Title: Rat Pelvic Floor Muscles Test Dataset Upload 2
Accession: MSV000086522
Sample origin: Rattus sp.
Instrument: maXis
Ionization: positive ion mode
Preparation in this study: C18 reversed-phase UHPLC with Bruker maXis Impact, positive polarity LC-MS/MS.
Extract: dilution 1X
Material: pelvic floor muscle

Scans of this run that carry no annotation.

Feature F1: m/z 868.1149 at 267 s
MAJOR (above 20% of base peak)	86.098, 102.056, 104.054, 120.082, 129.104, 173.093, 201.090, 201.125, 217.084, 243.082

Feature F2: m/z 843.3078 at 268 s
MAJOR (above 20% of base peak)	84.082, 86.098, 102.056, 104.054, 120.082, 129.103, 173.093, 201.089, 201.126, 217.084

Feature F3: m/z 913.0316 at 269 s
MAJOR (above 20% of base peak)	86.098, 102.056, 104.054, 120.082, 129.103, 173.094, 201.089, 201.126, 217.084, 243.083

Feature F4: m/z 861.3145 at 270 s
MAJOR (above 20% of base peak)	84.083, 86.098, 102.055, 104.054, 120.082, 129.104, 201.089, 201.126, 217.085, 243.082

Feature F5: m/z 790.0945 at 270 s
MAJOR (above 20% of base peak)	84.082, 86.098, 102.056, 104.054, 120.082, 129.103, 173.094, 201.089, 201.125, 217.084

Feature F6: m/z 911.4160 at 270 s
MAJOR (above 20% of base peak)	86.098, 102.056, 104.054, 120.082, 129.103, 173.094, 201.089, 201.125, 217.085, 243.083

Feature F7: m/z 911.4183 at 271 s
MAJOR (above 20% of base peak)	86.098, 102.056, 104.054, 120.082, 129.104, 173.093, 201.089, 201.125, 217.084, 243.083

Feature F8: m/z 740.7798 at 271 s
MAJOR (above 20% of base peak)	84.083, 86.098, 102.056, 104.054, 120.082, 129.103, 173.094, 201.126, 217.084
MINOR (below 20%)	84.047

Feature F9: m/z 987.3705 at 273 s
MAJOR (above 20% of base peak)	86.098, 104.054, 120.083, 129.104, 201.091, 217.086, 235.095, 243.083, 459.162, 477.174

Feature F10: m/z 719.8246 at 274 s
MAJOR (above 20% of base peak)	84.083, 86.098, 110.073, 120.082, 129.104
MINOR (below 20%)	72.083, 155.083, 159.079, 185.168, 654.372

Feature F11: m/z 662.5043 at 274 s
MAJOR (above 20% of base peak)	84.082, 86.098, 110.073, 120.082, 129.104, 136.078, 185.167
MINOR (below 20%)	155.085, 187.147, 654.373

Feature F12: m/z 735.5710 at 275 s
MAJOR (above 20% of base peak)	84.082, 86.098, 110.072, 120.082, 129.104, 185.167, 187.147, 201.126
MINOR (below 20%)	72.083, 654.373
